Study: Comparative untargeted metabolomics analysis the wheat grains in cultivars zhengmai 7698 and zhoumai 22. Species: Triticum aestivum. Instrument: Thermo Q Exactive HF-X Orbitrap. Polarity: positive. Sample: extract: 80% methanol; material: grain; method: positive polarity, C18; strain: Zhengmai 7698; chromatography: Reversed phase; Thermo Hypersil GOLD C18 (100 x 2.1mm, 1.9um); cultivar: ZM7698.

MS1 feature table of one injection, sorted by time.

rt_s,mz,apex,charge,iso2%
449,353.2679,3.5e6,-,-
450,315.1929,1.8e7,1,-
450,289.1538,1.7e7,1,-
450,371.2191,4.2e6,-,-
451,784.4858,5.5e6,-,-
451,407.1822,3.9e6,-,-
451,383.2037,1.9e7,1,-
451,248.1621,9.7e6,1,-
451,263.2369,7.7e6,1,-
451,336.2308,7.0e6,-,-
451,641.5111,3.9e6,-,-
452,303.1468,1.1e7,1,-
452,762.5038,9.4e6,-,-
452,382.2263,5.0e6,-,-
452,395.1376,3.5e6,-,-
452,301.1612,3.5e6,-,-
452,301.1245,3.4e6,-,-
452,181.0495,2.5e7,1,-
452,277.2161,2.4e7,1,-
452,332.3157,2.0e7,1,-
452,339.1905,1.1e7,1,-
452,579.2924,7.7e6,1,-
452,121.0285,4.2e6,-,-
452,298.2739,3.6e6,-,-
453,181.0383,1.8e7,-,-
454,292.2246,1.7e7,1,-
454,534.3164,1.6e7,1,-
454,512.3344,1.5e7,1,-
454,134.9964,1.3e7,-,-
454,451.3544,1.2e7,-,-
454,103.0070,7.1e6,-,-
454,234.1465,4.9e6,-,-
454,368.4248,4.2e6,1,-
455,319.2247,1.3e7,1,-
455,167.0227,9.9e6,-,-
455,310.2351,9.0e6,1,-
455,272.2947,8.0e6,1,-
456,429.3725,7.4e6,1,-
456,419.1826,6.7e6,1,-
456,281.1906,4.2e6,-,-
457,282.2790,2.4e7,1,-
457,270.1828,4.2e6,-,-
457,452.3578,3.9e6,-,-
457,859.5215,3.7e6,-,-
457,402.2523,3.5e6,-,-
458,285.2424,4.1e6,-,-
458,220.1308,1.5e7,1,-
459,339.2504,9.1e6,1,-
459,363.2505,5.7e6,1,-
459,318.2575,3.9e6,-,-
459,367.2454,5.3e6,1,-
459,281.2952,4.2e6,-,-
459,497.3237,3.6e6,-,-
460,279.2510,8.4e6,-,-
460,318.2622,5.3e6,-,-
461,879.4967,1.3e7,1,-
461,380.2107,1.0e7,1,-
461,266.2090,6.3e6,-,-
461,352.2247,5.4e6,1,-
461,234.1828,2.4e7,1,-
461,212.2009,1.7e7,1,-
461,858.5179,1.1e7,-,-
461,223.0637,9.2e6,-,-
461,313.0774,5.8e6,1,-
461,318.2177,5.0e6,-,-
461,275.1986,3.6e6,-,-
462,297.0824,8.1e6,-,-
462,297.0460,4.1e6,-,-
462,217.1563,4.1e6,-,-
463,334.2142,2.3e7,-,-
463,261.2213,1.6e7,-,-
463,399.7694,5.8e6,-,-
463,243.2107,3.6e6,-,-
464,448.3265,4.9e6,-,-
464,298.2739,4.0e6,-,-
465,345.2401,4.3e6,-,-
465,322.2623,4.0e6,-,-
465,563.0896,3.5e6,1,-
465,857.5144,2.5e7,-,-
465,425.3411,4.8e6,1,-
465,382.2267,4.1e6,-,-
465,352.0904,3.7e6,-,-
466,316.1795,1.1e7,1,-
466,453.3337,8.3e6,1,-
466,284.1533,5.9e6,-,-
467,206.1152,1.4e7,1,-
467,365.1999,3.8e6,-,-
468,369.2609,1.6e7,1,-
468,485.3599,1.2e7,1,-
468,135.0327,9.6e6,-,-
468,136.0042,5.9e6,-,-
468,352.3184,5.1e6,-,-
468,351.2505,5.1e6,-,-
469,315.1929,2.2e7,1,-
469,447.3230,1.5e7,-,-
469,405.2609,8.0e6,1,-
469,398.7616,4.7e6,-,-
470,365.2677,5.5e6,1,-
470,387.2503,3.8e6,-,-
471,335.2190,1.9e7,1,-
471,284.3310,5.6e6,1,-
471,446.3154,5.1e6,-,-
471,322.2715,2.3e7,1,-
472,393.2608,2.4e7,1,-
472,346.3315,5.6e6,1,-
472,367.2154,3.9e6,-,-
472,349.2048,8.0e6,1,-
472,301.2137,4.1e6,-,-
473,346.2715,6.3e6,1,-
474,377.7604,3.9e6,-,-
475,395.2767,2.6e7,1,-
475,277.2161,1.4e7,1,-
475,339.1906,1.2e7,-,-
475,359.2555,5.7e6,1,-
476,256.2998,5.5e6,-,-
476,716.5667,3.4e6,-,-
476,881.5139,1.2e7,1,15
476,403.2324,1.1e7,1,-
476,379.1135,8.0e6,1,-
476,369.1617,6.2e6,-,-
476,447.1009,4.4e6,-,-
476,629.4019,4.2e6,-,-
477,330.3001,1.4e7,1,-
477,791.5271,6.8e6,1,-
477,903.4963,6.2e6,-,-
477,121.0173,5.0e6,-,-
477,554.5141,4.8e6,1,-
477,441.1883,4.3e6,-,-
478,299.3055,4.1e6,-,-
479,659.3831,3.9e6,-,-
479,315.1907,7.5e6,1,-
480,249.1825,1.4e7,1,-
480,427.3570,8.8e6,-,-
481,334.2350,5.4e6,-,-
481,699.3557,1.9e7,1,10
483,301.2137,5.2e6,1,-
483,325.1983,3.4e6,-,-
484,258.2791,1.2e7,1,-
484,437.3025,8.6e6,1,-
484,762.9841,5.9e6,-,-
484,243.1104,4.7e6,-,-
484,415.3203,3.4e6,-,-
484,300.2896,7.9e6,1,-
485,322.2715,2.3e7,1,-
485,272.1984,6.5e6,1,-
485,214.2165,4.6e6,-,-
485,449.3388,1.9e7,1,-
485,335.2191,1.4e7,1,-
485,569.3448,3.6e6,1,-
486,361.2347,1.9e7,1,-
486,537.3380,7.1e6,1,-
486,367.2452,4.1e6,1,-
486,581.3655,3.8e6,-,-
486,449.2871,2.1e7,1,-
486,465.3912,6.6e6,1,-
486,613.3866,4.9e6,1,-
487,133.0346,1.8e7,-,-
487,493.3129,1.3e7,1,-
487,220.9346,1.1e7,-,-
487,183.0628,9.4e6,-,-
487,396.4562,6.8e6,1,-
487,165.0608,4.6e6,-,-
487,153.0048,4.0e6,-,-
488,184.9734,3.4e6,-,-
489,255.2318,5.3e6,-,-
489,771.4073,5.3e6,1,-
489,343.2141,4.9e6,-,-
489,237.2213,4.0e6,-,-
489,307.2608,4.6e6,1,-
490,537.3559,1.6e7,1,-
490,477.3340,4.1e6,1,-
491,325.1624,1.2e7,1,-
491,358.1640,4.5e6,2,-
491,583.3604,3.9e6,1,-
492,280.2634,1.6e7,1,-
492,298.2740,1.4e7,1,-
492,336.2300,8.4e6,-,-
492,353.2681,4.8e6,-,-
492,322.2716,2.0e7,1,-
492,315.1929,1.4e7,1,-
492,439.3187,3.5e6,1,-
493,214.2166,1.7e7,1,-
493,267.1930,5.8e6,-,-
493,420.2145,3.3e6,-,-
494,236.1985,1.0e7,1,-
494,309.2400,4.5e6,-,-
494,397.2927,9.7e6,1,-
495,364.2819,1.8e7,1,-
496,356.9092,3.8e6,-,-
496,288.9218,1.5e7,-,-
496,276.2322,1.2e7,1,-
496,625.3191,7.9e6,1,-
498,655.4906,5.1e6,1,-
498,453.3661,4.6e6,1,-
498,367.2606,4.2e6,-,-
498,394.3290,5.5e6,1,-
498,405.1921,4.0e6,-,-
499,281.2474,2.5e7,1,-
499,337.2048,2.1e7,1,-
499,341.2063,1.5e7,1,-
499,279.2318,1.3e7,1,-
499,263.2369,1.2e7,1,-
499,369.2311,8.0e6,1,-
499,299.2579,7.0e6,1,-
499,411.2091,6.1e6,1,-
499,297.2423,5.4e6,1,-
499,245.2264,4.8e6,-,-
499,479.1967,4.6e6,1,-
499,367.2153,3.9e6,-,-
499,537.3031,2.3e7,1,5
499,309.3262,3.5e6,-,-
500,452.3622,1.3e7,-,-
500,437.3024,7.0e6,1,-
500,308.2946,5.4e6,1,-
500,873.5147,3.5e6,-,-
501,493.4225,4.6e6,1,-
502,355.1523,1.4e7,1,-
502,424.8966,4.3e6,-,-
502,479.3133,3.7e6,1,-
503,314.2088,7.2e6,1,-
504,789.3872,1.1e7,1,11
504,366.2612,5.7e6,-,-
505,540.3057,2.3e7,1,5
505,518.3238,1.8e7,1,5
505,293.2085,1.2e7,1,-
507,371.1010,9.5e6,1,16
507,223.0636,7.4e6,-,-
507,467.3132,7.0e6,-,-
507,297.0823,6.7e6,-,-
507,357.1468,4.3e6,-,-
507,297.0459,4.2e6,-,-
507,542.2488,3.9e6,-,-
507,498.2587,2.0e7,1,-
507,476.2768,1.8e7,1,-
507,627.3346,8.3e6,1,-
507,520.2408,6.4e6,1,-
507,197.0785,6.2e6,-,-
507,313.0772,4.7e6,-,-
507,445.1196,4.2e6,1,-
508,380.3496,7.0e6,1,-
508,165.0911,6.1e6,-,-
508,431.3881,5.7e6,1,-
508,756.5532,2.2e7,-,-
508,465.2976,6.2e6,1,-
508,443.3154,5.1e6,1,-
508,463.2816,4.5e6,1,-
508,263.1980,3.7e6,-,-
509,365.1933,4.4e6,-,-
509,359.1717,2.0e7,2,-
509,337.2734,7.9e6,1,-
509,395.2554,7.5e6,1,-
509,263.2368,6.9e6,1,-
509,675.5165,6.4e6,1,-
509,769.3585,5.8e6,1,-
509,439.3184,5.4e6,1,-
509,763.3412,4.7e6,1,-
509,373.2732,4.4e6,-,-
510,235.2056,1.6e7,1,-
510,336.1844,1.0e7,-,-
510,295.2243,8.0e6,1,-
510,217.1951,6.4e6,1,-
510,353.2680,5.8e6,1,-
510,355.2839,5.4e6,1,-
510,480.3075,5.0e6,1,-
510,331.2242,3.9e6,-,-
510,277.1376,3.9e6,-,-
511,502.2900,6.5e6,1,-
511,312.3623,5.3e6,-,-
511,345.2390,3.8e6,-,-
512,303.1842,1.1e7,1,-
512,374.3626,8.4e6,1,-
512,465.2818,5.6e6,1,-
513,333.2398,1.4e7,1,-
514,585.3760,5.4e6,1,-
514,395.3670,1.2e7,-,-
515,757.5566,1.1e7,-,-
515,317.2086,9.4e6,1,-
515,215.1255,4.4e6,-,-
515,284.3311,1.3e7,1,-
515,675.4225,7.9e6,1,-
515,334.2713,4.0e6,-,-
516,399.1786,1.2e7,1,-
516,395.0623,9.0e6,-,-
516,185.1149,6.2e6,-,-
516,355.0698,4.7e6,1,-
516,396.3703,4.4e6,-,-
517,465.3338,2.6e7,-,-
517,468.3082,2.5e7,1,-
517,425.1091,1.7e7,1,18
517,595.3812,3.8e6,1,-
517,513.2821,3.4e6,-,-
518,850.5536,8.3e6,-,-
518,352.2455,6.6e6,1,-
518,294.2419,5.7e6,-,-
518,551.3545,4.5e6,-,-
518,424.4873,3.7e6,-,-
518,344.2558,2.7e7,1,-
518,778.5351,2.3e7,1,-
518,316.2246,2.0e7,1,-
518,322.2736,5.2e6,-,-
519,278.6391,1.6e7,2,-
519,608.2933,1.5e7,1,-
519,481.2323,1.3e7,1,-
519,602.2764,6.2e6,1,-
519,104.1073,5.5e6,-,-
519,553.2980,4.4e6,-,-
519,497.3600,4.2e6,-,-
519,624.2585,3.4e6,-,-
520,761.4918,1.0e7,-,-
520,507.2717,9.6e6,1,-
520,597.4871,5.4e6,-,-
520,507.3285,4.2e6,-,-
520,419.2765,4.0e6,-,-
520,425.3410,3.9e6,-,-
520,786.5028,3.6e6,-,-
520,617.8303,3.3e6,-,-
521,263.2368,2.6e7,1,-
521,355.2839,1.8e7,1,-
521,769.3585,1.7e7,1,14
521,763.3415,1.6e7,1,-
521,245.2263,1.2e7,1,-
521,301.2136,9.9e6,-,-
521,696.4157,9.9e6,1,-
521,723.3535,7.4e6,1,-
521,785.3233,7.2e6,1,-
521,717.3425,6.9e6,1,-
521,529.2536,5.3e6,1,-
521,764.5191,5.3e6,-,-
521,698.3637,5.1e6,2,-
521,373.2347,4.3e6,-,-
521,570.3203,4.1e6,-,-
521,661.3773,3.8e6,-,-
521,765.3870,3.5e6,1,-
521,760.4884,2.3e7,-,-
521,335.2561,5.8e6,1,-
521,351.1830,4.5e6,2,-
521,430.3896,4.1e6,-,-
521,551.2354,3.7e6,-,-
522,477.4387,2.2e7,1,-
522,344.2106,2.1e7,1,-
522,312.1843,1.6e7,1,-
522,417.2720,1.5e7,1,-
522,455.4567,7.1e6,1,-
522,229.2297,4.4e6,-,-
522,437.3025,3.9e6,-,-
522,293.2085,1.6e7,1,-
522,395.0622,9.7e6,1,17
522,439.2539,3.5e6,-,-
522,395.2903,3.5e6,-,-
523,481.3286,1.3e7,1,-
523,315.1906,4.7e6,-,-
523,459.3463,3.9e6,1,-
524,443.2046,1.5e7,1,-
524,250.2072,3.9e6,-,-
524,466.3372,8.6e6,-,-
525,522.2566,2.0e7,1,-
525,544.2643,7.0e6,-,-
525,451.3182,5.0e6,1,-
525,258.6235,5.0e6,-,-
525,528.3061,4.5e6,-,-
525,325.2347,1.8e7,1,-
525,323.2555,7.9e6,1,-
525,851.5574,4.1e6,1,-
525,455.2165,3.7e6,-,-
525,399.7694,3.6e6,-,-
525,516.2392,3.3e6,-,-
526,304.2626,5.8e6,-,-
526,295.2242,4.7e6,-,-
526,783.4774,4.5e6,1,-
527,411.2863,7.6e6,1,-
528,375.2502,2.6e7,1,-
528,309.2397,1.7e7,1,-
528,411.7691,1.7e7,2,-
528,782.4743,1.0e7,-,-
528,848.5374,4.0e6,-,-
528,591.4980,3.8e6,-,-
528,487.2307,1.7e7,1,-
528,385.2922,8.2e6,1,-
528,631.4905,8.1e6,-,-
528,343.2220,6.8e6,-,-
528,876.5597,5.2e6,-,-
528,352.2452,4.4e6,-,-
529,368.2769,1.3e7,1,-
529,601.2888,4.9e6,-,-
529,194.1150,3.7e6,-,-
529,677.3712,1.5e7,1,-
529,607.3062,5.8e6,-,-
529,499.3246,5.4e6,1,-
529,337.2345,3.8e6,-,-
529,555.2929,3.8e6,-,-
530,133.0025,4.9e6,-,-
530,481.3647,4.7e6,1,-
530,605.4229,4.4e6,1,-
530,796.6175,3.9e6,-,-
530,632.4937,3.8e6,-,-
530,587.5483,3.7e6,-,-
531,362.1999,1.9e7,1,-
531,368.2170,5.3e6,-,-
531,316.2037,5.2e6,-,-
531,464.3216,4.2e6,-,-
